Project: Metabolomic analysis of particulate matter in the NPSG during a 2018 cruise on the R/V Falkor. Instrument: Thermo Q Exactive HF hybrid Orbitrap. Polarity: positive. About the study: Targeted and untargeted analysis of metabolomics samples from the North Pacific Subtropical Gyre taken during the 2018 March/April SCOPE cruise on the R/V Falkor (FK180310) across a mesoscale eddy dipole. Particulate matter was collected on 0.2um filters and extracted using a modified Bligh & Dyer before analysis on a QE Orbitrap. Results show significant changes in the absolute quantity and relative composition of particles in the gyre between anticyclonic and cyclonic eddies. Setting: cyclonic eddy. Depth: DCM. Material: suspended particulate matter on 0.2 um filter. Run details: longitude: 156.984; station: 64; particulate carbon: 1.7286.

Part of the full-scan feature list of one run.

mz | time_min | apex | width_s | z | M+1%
95.086 | 2.06 | 7.4e5 | 472 | - | -
183.102 | 2.06 | 6.3e5 | 470 | 1 | 12
202.180 | 2.07 | 7.0e5 | 8 | 1 | 14
109.065 | 2.07 | 5.8e5 | 460 | - | -
124.076 | 2.07 | 5.6e5 | 157 | - | -
239.139 | 2.07 | 5.5e5 | 10 | - | -
153.055 | 2.07 | 3.7e5 | 6 | - | -
171.102 | 2.07 | 3.3e5 | 484 | - | -
112.076 | 2.09 | 3.9e5 | 474 | - | -
152.071 | 2.10 | 2.4e6 | 11 | 1 | 9
122.007 | 2.10 | 4.4e5 | 296 | - | -
151.097 | 2.15 | 1.6e6 | 22 | 1 | 7
104.071 | 2.15 | 8.5e5 | 266 | - | -
168.123 | 2.16 | 6.3e5 | 22 | - | -
124.041 | 2.25 | 6.0e5 | 59 | - | -
168.066 | 2.27 | 7.4e5 | 170 | - | -
182.118 | 2.27 | 6.8e5 | 30 | - | -
125.071 | 2.27 | 4.0e5 | 484 | - | -
123.055 | 2.47 | 1.0e6 | 25 | - | -
130.086 | 2.53 | 5.2e5 | 77 | - | -
168.096 | 2.59 | 3.5e5 | 23 | - | -
235.913 | 3.01 | 7.2e5 | 18 | - | -
144.982 | 3.02 | 5.0e6 | 307 | 1 | 4
233.915 | 3.02 | 8.5e5 | 18 | - | -
355.934 | 3.04 | 6.4e5 | 53 | - | -
353.936 | 3.05 | 1.4e6 | 53 | - | -
121.040 | 3.05 | 6.9e5 | 18 | - | -
139.050 | 3.07 | 4.9e5 | 20 | - | -
171.084 | 3.16 | 3.0e6 | 15 | 1 | 8
153.074 | 3.16 | 2.2e6 | 16 | 1 | 8
124.039 | 3.17 | 3.3e5 | 21 | - | -
150.113 | 3.19 | 4.3e5 | 23 | - | -
181.127 | 3.42 | 3.6e5 | 22 | - | -
87.092 | 3.48 | 9.6e5 | 4 | - | -
268.104 | 3.55 | 1.0e6 | 19 | 1 | 11
138.056 | 3.81 | 4.6e7 | 17 | 1 | 5
136.062 | 3.81 | 3.6e6 | 16 | 1 | 5
388.036 | 3.81 | 7.0e5 | 15 | - | -
137.059 | 3.81 | 6.6e5 | 17 | - | -
139.053 | 3.81 | 5.8e5 | 16 | - | -
114.066 | 4.01 | 4.4e5 | 16 | - | -
181.102 | 4.10 | 5.4e5 | 19 | - | -
154.053 | 4.40 | 3.6e5 | 14 | - | -
116.107 | 4.59 | 3.7e5 | 230 | - | -
128.954 | 4.66 | 5.7e6 | 4 | - | -
111.092 | 4.66 | 8.3e5 | 4 | - | -
87.092 | 4.66 | 7.7e5 | 4 | - | -
234.918 | 4.66 | 7.6e5 | 4 | - | -
113.108 | 4.66 | 4.2e5 | 4 | - | -
97.076 | 4.66 | 3.3e5 | 225 | - | -
112.051 | 4.80 | 1.4e6 | 19 | - | -
61.040 | 4.83 | 7.8e5 | 320 | - | -
137.046 | 4.85 | 1.3e6 | 19 | 1 | 7
137.096 | 4.91 | 5.4e5 | 482 | - | -
144.102 | 4.98 | 2.8e6 | 20 | 1 | 8
132.102 | 5.09 | 5.6e6 | 22 | 1 | 6
151.144 | 5.18 | 5.2e5 | 14 | - | -
76.076 | 5.19 | 3.1e7 | 20 | 1 | 3
157.097 | 5.19 | 8.6e5 | 25 | - | -
401.125 | 5.19 | 5.1e5 | 16 | - | -
130.159 | 5.19 | 5.0e5 | 24 | - | -
162.113 | 5.30 | 4.2e5 | 27 | - | -
292.014 | 5.34 | 3.3e5 | 387 | - | -
90.092 | 5.37 | 9.4e5 | 15 | - | -
112.051 | 5.39 | 1.7e6 | 16 | 1 | 4
233.089 | 5.39 | 3.8e5 | 11 | - | -
117.049 | 5.40 | 1.2e7 | 15 | 1 | 2
312.041 | 5.40 | 1.2e6 | 318 | - | -
111.081 | 5.40 | 9.8e5 | 485 | - | -
121.101 | 5.40 | 5.6e5 | 475 | - | -
139.030 | 5.40 | 5.5e5 | 16 | - | -
227.128 | 5.40 | 4.8e5 | 480 | 1 | 14
292.175 | 5.40 | 3.3e5 | 447 | - | -
123.081 | 5.44 | 2.6e6 | 483 | - | -
97.065 | 5.44 | 1.3e6 | 324 | - | -
123.100 | 5.44 | 6.0e5 | 259 | - | -
211.133 | 5.44 | 4.6e5 | 469 | - | -
94.046 | 5.45 | 9.1e5 | 332 | - | -
290.160 | 5.45 | 4.2e5 | 433 | - | -
181.011 | 5.51 | 5.5e7 | 21 | 1 | 3
179.005 | 5.51 | 2.2e6 | 20 | - | -
180.008 | 5.51 | 1.1e6 | 20 | - | -
153.091 | 5.51 | 4.1e5 | 493 | - | -
320.207 | 5.51 | 3.8e5 | 278 | - | -
262.165 | 5.51 | 3.3e5 | 474 | - | -
204.123 | 5.54 | 5.8e5 | 34 | - | -
362.217 | 5.54 | 4.3e5 | 407 | - | -
278.160 | 5.56 | 3.7e5 | 460 | - | -
123.097 | 5.56 | 3.5e5 | 6 | - | -
248.149 | 5.65 | 3.3e5 | 459 | - | -
83.061 | 5.66 | 3.3e6 | 554 | - | -
133.099 | 5.68 | 4.2e5 | 22 | - | -
322.186 | 5.69 | 4.1e5 | 290 | 1 | 16
380.228 | 5.69 | 4.0e5 | 297 | - | -
336.202 | 5.71 | 6.2e5 | 299 | - | -
306.191 | 5.71 | 3.8e5 | 442 | - | -
123.103 | 5.71 | 3.4e5 | 16 | - | -
119.083 | 5.72 | 1.2e6 | 18 | - | -
123.097 | 5.72 | 9.2e5 | 19 | - | -
140.068 | 5.72 | 3.5e5 | 19 | - | -
118.086 | 5.74 | 3.0e8 | 19 | 1 | 6
124.100 | 5.74 | 3.5e7 | 19 | - | -
334.186 | 5.74 | 5.3e5 | 469 | - | -
318.191 | 5.74 | 4.3e5 | 449 | - | -
117.756 | 5.74 | 3.3e5 | 12 | - | -
141.066 | 5.75 | 7.6e5 | 20 | - | -
176.139 | 5.78 | 3.4e5 | 16 | - | -
378.212 | 5.78 | 3.4e5 | 236 | - | -
92.037 | 5.92 | 7.2e5 | 531 | - | -
141.091 | 5.92 | 3.4e5 | 477 | - | -
153.077 | 5.98 | 1.1e6 | 24 | 1 | 7
179.107 | 5.99 | 3.4e5 | 484 | - | -
115.076 | 6.01 | 6.0e5 | 464 | - | -
139.075 | 6.03 | 5.7e5 | 491 | - | -
160.097 | 6.22 | 1.1e6 | 22 | 1 | 8
138.055 | 6.30 | 8.2e6 | 21 | - | -
139.058 | 6.34 | 6.3e5 | 20 | - | -
97.065 | 6.36 | 1.2e6 | 156 | - | -
175.108 | 6.53 | 6.0e5 | 22 | - | -
170.118 | 6.61 | 7.2e5 | 25 | 1 | 10
185.092 | 6.61 | 6.9e5 | 19 | 1 | 9
139.050 | 6.62 | 4.4e5 | 34 | - | -
163.116 | 6.67 | 3.6e5 | 17 | - | -
174.039 | 6.68 | 3.4e6 | 18 | - | -
152.057 | 6.71 | 1.9e7 | 17 | 1 | 6
155.054 | 6.71 | 7.1e6 | 17 | 1 | 5
162.112 | 6.71 | 4.7e6 | 17 | - | -
177.036 | 6.71 | 1.2e6 | 18 | - | -
153.054 | 6.71 | 4.3e5 | 25 | - | -
146.118 | 6.79 | 5.5e5 | 17 | - | -
148.097 | 6.80 | 3.1e6 | 18 | 1 | 7
236.149 | 6.82 | 6.2e5 | 19 | - | -
173.092 | 6.89 | 2.0e6 | 16 | - | -
121.032 | 6.91 | 5.6e6 | 14 | 1 | 5
180.102 | 6.91 | 1.2e6 | 16 | 1 | 12
165.058 | 6.91 | 6.4e5 | 15 | - | -
147.047 | 6.91 | 3.8e5 | 16 | - | -
160.097 | 6.99 | 3.5e6 | 19 | 1 | 8
143.082 | 7.00 | 2.2e6 | 17 | 1 | 6
104.071 | 7.00 | 1.1e6 | 132 | - | -
166.086 | 7.00 | 4.7e5 | 22 | - | -
62.061 | 7.02 | 5.3e6 | 441 | - | -
122.081 | 7.05 | 2.4e6 | 14 | - | -
126.137 | 7.05 | 9.1e5 | 18 | - | -
80.132 | 7.05 | 4.0e5 | 16 | - | -
180.044 | 7.12 | 3.5e5 | 121 | - | -
181.031 | 7.14 | 4.3e5 | 79 | - | -
171.113 | 7.26 | 1.0e6 | 494 | - | -
155.081 | 7.27 | 1.5e7 | 15 | - | -
156.085 | 7.32 | 1.1e6 | 15 | - | -
158.118 | 7.40 | 3.8e5 | 21 | - | -
116.071 | 7.46 | 2.9e6 | 16 | 1 | 5
123.115 | 7.49 | 4.2e6 | 16 | 1 | 6
77.110 | 7.50 | 4.7e5 | 16 | - | -
70.066 | 7.50 | 4.0e5 | 18 | - | -
122.108 | 7.52 | 9.9e5 | 15 | - | -
225.982 | 7.53 | 1.1e6 | 33 | 1 | 13
143.082 | 7.55 | 2.3e6 | 16 | 1 | 6
227.980 | 7.55 | 1.2e6 | 32 | 1 | 11
82.014 | 7.59 | 3.4e5 | 125 | - | -
123.041 | 7.73 | 9.3e6 | 125 | 1 | 4
144.102 | 7.73 | 3.0e6 | 16 | 1 | 8
141.051 | 7.73 | 1.5e6 | 110 | 1 | 13
124.041 | 7.73 | 1.1e6 | 122 | 1 | 7
97.992 | 7.73 | 8.5e5 | 119 | - | -
106.087 | 7.73 | 3.8e5 | 19 | - | -
164.067 | 7.74 | 7.6e6 | 121 | 1 | 11
139.018 | 7.74 | 1.8e6 | 121 | - | -
166.086 | 7.90 | 6.1e5 | 16 | 1 | 9
250.988 | 7.91 | 9.8e6 | 382 | 1 | 2
265.004 | 7.91 | 9.1e5 | 390 | - | -
268.014 | 7.91 | 7.7e5 | 371 | - | -
166.046 | 7.91 | 3.4e5 | 102 | - | -
132.102 | 7.93 | 2.7e7 | 15 | 1 | 6
160.097 | 7.97 | 8.6e5 | 18 | 1 | 7
135.047 | 8.19 | 9.3e7 | 16 | 1 | 6
162.112 | 8.19 | 3.5e6 | 21 | 1 | 7
136.047 | 8.19 | 6.8e5 | 16 | - | -
63.027 | 8.22 | 4.5e5 | 16 | - | -
146.118 | 8.28 | 3.7e6 | 18 | 1 | 8
179.074 | 8.28 | 6.0e5 | 18 | 1 | 9
129.066 | 8.29 | 6.7e6 | 15 | 1 | 5
212.095 | 8.49 | 2.2e6 | 175 | 1 | 8
236.149 | 8.59 | 1.4e6 | 25 | 1 | 10
159.076 | 8.74 | 3.2e5 | 22 | - | -
165.132 | 8.92 | 4.7e5 | 21 | 1 | 12
148.106 | 8.94 | 2.4e6 | 21 | 1 | 10
176.128 | 8.99 | 1.4e6 | 14 | 1 | 11
135.047 | 9.00 | 3.9e6 | 4 | - | -
87.092 | 9.00 | 1.4e6 | 4 | - | -
132.102 | 9.00 | 9.0e5 | 4 | - | -
718.022 | 9.00 | 8.6e5 | 4 | - | -
720.020 | 9.00 | 7.1e5 | 4 | - | -
716.025 | 9.00 | 6.9e5 | 4 | - | -
111.092 | 9.00 | 6.2e5 | 4 | - | -
64.016 | 9.00 | 5.4e5 | 4 | - | -
714.029 | 9.00 | 3.7e5 | 7 | - | -
200.962 | 9.00 | 3.4e5 | 4 | - | -
722.016 | 9.00 | 3.3e5 | 4 | - | -
198.965 | 9.00 | 3.3e5 | 4 | - | -
74.097 | 9.05 | 9.2e6 | 8 | 1 | 5
285.047 | 9.14 | 9.1e5 | 51 | - | -
116.118 | 9.15 | 4.2e5 | 9 | - | -
339.048 | 9.17 | 5.2e5 | 40 | - | -
709.073 | 9.18 | 6.2e6 | 50 | 1 | 14
338.050 | 9.18 | 3.4e6 | 56 | - | -
177.043 | 9.18 | 1.6e6 | 52 | - | -
554.057 | 9.18 | 1.6e6 | 40 | 1 | 58
716.062 | 9.18 | 1.3e6 | 40 | - | -
607.060 | 9.18 | 6.7e5 | 35 | - | -
283.050 | 9.18 | 6.0e5 | 49 | - | -
181.038 | 9.18 | 5.4e5 | 55 | - | -
874.073 | 9.18 | 4.4e5 | 35 | - | -
446.054 | 9.20 | 2.3e6 | 46 | 1 | 17
499.057 | 9.20 | 1.6e6 | 40 | - | -
336.053 | 9.20 | 1.6e6 | 56 | - | -
497.060 | 9.20 | 1.2e6 | 40 | - | -
342.044 | 9.20 | 1.1e6 | 57 | - | -
391.053 | 9.20 | 9.7e5 | 48 | - | -
721.055 | 9.20 | 9.2e5 | 51 | 1 | 8
287.044 | 9.20 | 6.1e5 | 50 | - | -
445.055 | 9.20 | 4.7e5 | 39 | - | -
495.063 | 9.20 | 4.3e5 | 39 | - | -
389.056 | 9.20 | 4.1e5 | 51 | - | -
419.552 | 9.20 | 3.9e5 | 40 | - | -
501.054 | 9.21 | 1.2e6 | 40 | - | -
442.060 | 9.21 | 8.0e5 | 41 | - | -
450.048 | 9.21 | 5.6e5 | 42 | - | -
418.553 | 9.21 | 4.3e5 | 34 | - | -
658.066 | 9.23 | 4.8e5 | 40 | - | -
873.075 | 9.23 | 4.3e5 | 31 | - | -
872.076 | 9.23 | 4.0e5 | 32 | - | -
875.072 | 9.23 | 3.6e5 | 30 | 1 | 73
713.066 | 9.25 | 1.6e7 | 48 | 1 | 14
711.069 | 9.25 | 1.3e7 | 48 | 1 | 15
340.047 | 9.25 | 2.7e6 | 56 | - | -
252.144 | 9.25 | 2.4e6 | 14 | 1 | 11
552.060 | 9.25 | 1.9e6 | 40 | - | -
553.059 | 9.25 | 1.8e6 | 40 | - | -
707.076 | 9.25 | 1.5e6 | 47 | 1 | 10
551.062 | 9.25 | 1.3e6 | 39 | - | -
393.050 | 9.25 | 9.1e5 | 51 | - | -
550.063 | 9.25 | 7.5e5 | 40 | - | -
556.054 | 9.25 | 6.0e5 | 39 | - | -
395.047 | 9.25 | 4.8e5 | 48 | - | -
606.062 | 9.25 | 4.5e5 | 34 | - | -
609.057 | 9.25 | 3.8e5 | 34 | - | -
269.125 | 9.25 | 3.5e5 | 7 | - | -
104.107 | 9.26 | 1.7e7 | 6 | 1 | 5
717.061 | 9.26 | 6.8e6 | 48 | 1 | 8
444.057 | 9.26 | 2.1e6 | 47 | - | -
179.041 | 9.26 | 1.6e6 | 54 | - | -
605.063 | 9.26 | 6.1e5 | 39 | - | -
503.051 | 9.26 | 6.0e5 | 40 | - | -
660.064 | 9.26 | 5.0e5 | 40 | - | -
662.061 | 9.26 | 3.6e5 | 40 | - | -
186.160 | 9.26 | 3.4e5 | 8 | - | -
101.108 | 9.32 | 4.0e5 | 7 | - | -
179.074 | 9.37 | 2.1e6 | 17 | 1 | 8
127.087 | 9.38 | 4.2e5 | 6 | - | -
87.092 | 9.38 | 3.9e5 | 5 | - | -
103.087 | 9.40 | 6.7e5 | 6 | 1 | 5
115.087 | 9.41 | 1.2e6 | 6 | 1 | 6
152.983 | 9.43 | 1.1e6 | 69 | - | -
154.980 | 9.43 | 8.3e5 | 66 | - | -
170.994 | 9.43 | 4.9e5 | 58 | - | -
164.960 | 9.43 | 3.3e5 | 58 | 1 | 14
195.010 | 9.43 | 3.3e5 | 70 | - | -
205.986 | 9.45 | 3.6e5 | 73 | - | -
198.004 | 9.46 | 5.4e5 | 72 | - | -
194.010 | 9.49 | 2.9e6 | 75 | - | -
196.007 | 9.49 | 2.3e6 | 74 | - | -
172.991 | 9.49 | 3.5e5 | 63 | - | -
60.064 | 9.51 | 8.6e5 | 11 | - | -
200.008 | 9.51 | 6.9e5 | 59 | - | -
209.987 | 9.51 | 4.5e5 | 71 | - | -
166.957 | 9.51 | 3.7e5 | 64 | 1 | 14
198.011 | 9.54 | 2.0e6 | 64 | - | -
207.983 | 9.54 | 4.3e5 | 74 | - | -
115.958 | 9.54 | 3.3e5 | 32 | - | -
211.984 | 9.54 | 3.3e5 | 29 | - | -
156.984 | 9.55 | 1.4e6 | 55 | 1 | 4
289.929 | 9.55 | 4.6e5 | 21 | 1 | 27
176.092 | 9.58 | 3.4e5 | 12 | - | -
258.110 | 9.60 | 1.2e6 | 14 | - | -
182.033 | 9.63 | 4.9e6 | 20 | 1 | 9
141.006 | 9.63 | 1.6e6 | 18 | 1 | 3
159.017 | 9.63 | 5.2e5 | 17 | 1 | 12
132.077 | 9.64 | 1.3e6 | 21 | - | -
198.997 | 9.64 | 3.9e5 | 6 | - | -
193.053 | 9.66 | 7.6e5 | 15 | 1 | 8
93.074 | 9.66 | 6.2e5 | 14 | - | -
164.067 | 9.74 | 1.7e7 | 205 | 1 | 3
165.067 | 9.74 | 1.7e6 | 205 | - | -
239.021 | 9.74 | 3.4e5 | 136 | - | -
124.041 | 9.75 | 2.6e6 | 206 | 1 | 7
181.031 | 9.75 | 2.1e6 | 173 | - | -
367.094 | 9.75 | 1.7e6 | 190 | - | -
157.074 | 9.75 | 9.3e5 | 18 | 1 | 9
197.008 | 9.75 | 8.4e5 | 202 | - | -
126.022 | 9.75 | 5.2e5 | 19 | - | -
199.041 | 9.75 | 4.0e5 | 195 | - | -
225.021 | 9.75 | 3.9e5 | 136 | - | -
111.069 | 9.75 | 3.4e5 | 19 | - | -
123.040 | 9.77 | 2.1e7 | 206 | 1 | 4
183.029 | 9.77 | 5.6e5 | 173 | - | -
143.048 | 9.77 | 5.4e5 | 205 | - | -
82.014 | 9.78 | 8.3e5 | 206 | - | -
166.064 | 9.81 | 2.4e6 | 205 | - | -
209.048 | 9.81 | 7.6e5 | 18 | 1 | 8
87.092 | 9.86 | 5.7e6 | 4 | - | -
118.087 | 9.86 | 4.4e6 | 4 | 1 | 5
111.092 | 9.86 | 2.2e6 | 4 | - | -
101.071 | 9.86 | 1.0e6 | 4 | - | -
128.954 | 9.86 | 1.0e6 | 4 | - | -
126.103 | 9.86 | 1.0e6 | 4 | - | -
152.071 | 9.86 | 9.3e5 | 358 | 1 | 14
64.016 | 9.86 | 8.9e5 | 4 | - | -
73.077 | 9.86 | 7.4e5 | 5 | - | -
132.102 | 9.86 | 7.0e5 | 4 | - | -
130.098 | 9.86 | 6.6e5 | 5 | - | -
97.077 | 9.86 | 6.5e5 | 4 | - | -
114.103 | 9.86 | 6.1e5 | 4 | - | -
103.087 | 9.86 | 6.0e5 | 4 | - | -
104.107 | 9.86 | 5.7e5 | 4 | - | -
129.102 | 9.86 | 5.1e5 | 4 | - | -
127.087 | 9.86 | 4.2e5 | 4 | - | -
168.066 | 9.86 | 4.1e5 | 405 | - | -
98.072 | 9.86 | 3.8e5 | 4 | - | -
89.071 | 9.86 | 3.6e5 | 4 | - | -
120.973 | 9.86 | 3.6e5 | 4 | - | -
139.123 | 9.86 | 3.5e5 | 660 | - | -
130.050 | 9.90 | 7.7e5 | 15 | 1 | 7
111.081 | 9.90 | 5.6e5 | 629 | - | -
147.076 | 9.92 | 1.3e6 | 14 | 1 | 6
353.936 | 9.92 | 8.4e5 | 159 | - | -
97.065 | 9.92 | 7.5e5 | 577 | - | -
355.934 | 9.92 | 3.7e5 | 159 | - | -
171.113 | 9.93 | 5.1e5 | 209 | - | -
372.190 | 10.07 | 7.1e5 | 13 | - | -
90.055 | 10.13 | 1.1e6 | 13 | 1 | 3
104.071 | 10.24 | 1.0e6 | 38 | 1 | 5
312.041 | 10.25 | 8.4e5 | 77 | - | -
62.061 | 10.34 | 6.4e6 | 92 | - | -
100.076 | 10.37 | 4.9e5 | 677 | - | -
353.056 | 10.63 | 5.6e5 | 34 | 1 | 12
148.060 | 10.77 | 2.2e6 | 17 | 1 | 6
130.050 | 10.77 | 4.7e5 | 17 | - | -
84.045 | 10.78 | 3.6e5 | 18 | - | -
128.954 | 10.92 | 7.3e5 | 4 | - | -
309.041 | 10.92 | 5.2e5 | 204 | - | -
141.051 | 10.95 | 3.4e6 | 206 | - | -
128.954 | 11.16 | 5.9e6 | 3 | - | -
87.092 | 11.16 | 2.6e6 | 4 | - | -
62.982 | 11.16 | 2.0e6 | 4 | - | -
120.972 | 11.16 | 8.5e5 | 4 | - | -
111.092 | 11.16 | 7.4e5 | 4 | - | -
64.016 | 11.16 | 7.2e5 | 4 | - | -
126.103 | 11.16 | 6.5e5 | 5 | - | -
130.098 | 11.16 | 5.2e5 | 4 | - | -
101.071 | 11.16 | 4.9e5 | 4 | - | -
163.033 | 11.16 | 3.8e5 | 5 | - | -
85.077 | 11.16 | 3.7e5 | 6 | - | -
114.103 | 11.16 | 3.2e5 | 5 | - | -
128.954 | 11.29 | 2.9e6 | 4 | - | -
128.954 | 11.38 | 2.1e6 | 4 | - | -
62.982 | 11.38 | 8.0e5 | 5 | - | -
120.973 | 11.38 | 4.1e5 | 4 | - | -
180.044 | 11.65 | 8.4e5 | 205 | - | -
142.052 | 11.65 | 4.2e5 | 205 | - | -
139.018 | 11.82 | 4.2e6 | 205 | - | -
151.035 | 11.82 | 3.6e5 | 205 | - | -
128.954 | 11.89 | 2.6e7 | 3 | - | -
62.982 | 11.89 | 4.8e6 | 3 | - | -
87.092 | 11.89 | 3.1e6 | 4 | - | -
186.944 | 11.89 | 2.1e6 | 3 | - | -
122.006 | 11.89 | 2.1e6 | 4 | 1 | 13
120.972 | 11.89 | 1.7e6 | 3 | - | -
64.016 | 11.89 | 1.0e6 | 4 | - | -
111.092 | 11.89 | 9.3e5 | 4 | - | -
137.984 | 11.89 | 4.4e5 | 4 | - | -
85.077 | 11.89 | 4.3e5 | 8 | - | -
163.033 | 11.89 | 4.1e5 | 4 | - | -
128.954 | 12.06 | 3.5e6 | 4 | - | -
62.982 | 12.06 | 4.3e5 | 4 | - | -
186.944 | 12.06 | 3.7e5 | 6 | - | -
100.025 | 12.15 | 4.7e5 | 205 | - | -
128.954 | 12.27 | 1.4e7 | 4 | - | -
186.944 | 12.27 | 1.1e6 | 5 | - | -
97.992 | 12.43 | 2.1e6 | 205 | - | -
166.046 | 12.43 | 6.3e5 | 206 | 1 | 15
128.954 | 12.52 | 3.4e7 | 4 | - | -
62.982 | 12.52 | 5.3e6 | 4 | - | -
87.092 | 12.52 | 3.7e6 | 4 | - | -
186.944 | 12.52 | 2.5e6 | 5 | - | -
122.006 | 12.52 | 2.3e6 | 4 | 1 | 12
120.972 | 12.52 | 1.9e6 | 4 | - | -
111.092 | 12.52 | 1.4e6 | 4 | - | -
64.016 | 12.52 | 1.2e6 | 4 | - | -
101.071 | 12.52 | 6.4e5 | 4 | - | -
